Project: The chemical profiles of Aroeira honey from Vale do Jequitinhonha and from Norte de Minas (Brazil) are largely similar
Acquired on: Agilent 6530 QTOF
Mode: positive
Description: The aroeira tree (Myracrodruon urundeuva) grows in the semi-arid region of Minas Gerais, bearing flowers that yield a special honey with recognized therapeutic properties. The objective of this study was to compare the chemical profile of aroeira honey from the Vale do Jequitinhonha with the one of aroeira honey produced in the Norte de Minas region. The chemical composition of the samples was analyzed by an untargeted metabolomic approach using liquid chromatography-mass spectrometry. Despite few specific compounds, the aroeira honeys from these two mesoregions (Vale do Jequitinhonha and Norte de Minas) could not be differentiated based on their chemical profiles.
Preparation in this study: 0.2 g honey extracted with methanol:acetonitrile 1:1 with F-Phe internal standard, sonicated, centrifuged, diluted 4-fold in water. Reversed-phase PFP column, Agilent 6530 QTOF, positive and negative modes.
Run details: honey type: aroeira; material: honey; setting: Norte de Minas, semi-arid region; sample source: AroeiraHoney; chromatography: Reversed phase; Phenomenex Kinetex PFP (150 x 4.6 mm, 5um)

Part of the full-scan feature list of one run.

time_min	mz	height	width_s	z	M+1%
6.32	119.049	1.3e3	5	-	-
6.32	445.797	1.1e3	3	-	-
6.32	253.124	9.1e2	4	-	-
6.32	114.950	9.6e2	6	-	-
6.33	279.160	1.1e3	3	-	-
6.33	141.960	1.0e3	15	-	-
6.35	150.112	1.0e3	7	-	-
6.35	108.081	9.7e2	26	-	-
6.35	339.155	9.2e2	5	-	-
6.36	317.118	1.3e3	9	-	-
6.36	174.992	1.2e3	14	-	-
6.37	162.128	9.5e2	10	-	-
6.37	409.195	3.0e3	3	1	29
6.38	409.199	2.3e3	5	1	37
6.38	140.958	1.1e3	11	-	-
6.40	440.153	1.5e3	4	-	-
6.41	273.093	1.4e3	7	-	-
6.41	418.171	1.2e3	4	-	-
6.42	244.942	2.1e3	51	-	-
6.42	107.073	1.0e3	4	-	-
6.42	382.148	9.7e2	10	-	-
6.43	167.034	1.3e3	8	-	-
6.43	158.060	1.1e3	7	-	-
6.43	134.940	1.0e3	6	-	-
6.43	109.101	1.2e3	10	-	-
6.43	248.152	9.2e2	5	-	-
6.44	279.159	1.2e3	11	-	-
6.45	315.156	1.5e3	11	-	-
6.45	114.128	1.1e3	2	-	-
6.46	153.138	1.0e3	15	-	-
6.48	136.076	1.1e3	6	-	-
6.49	311.072	1.6e3	5	-	-
6.49	652.245	1.5e3	8	-	-
6.49	140.986	1.1e3	8	-	-
6.51	297.241	1.6e3	9	-	-
6.52	178.122	1.7e3	13	-	-
6.52	491.193	1.5e3	3	-	-
6.52	154.976	1.0e3	7	-	-
6.52	207.032	1.0e3	24	-	-
6.53	310.083	1.7e3	8	-	-
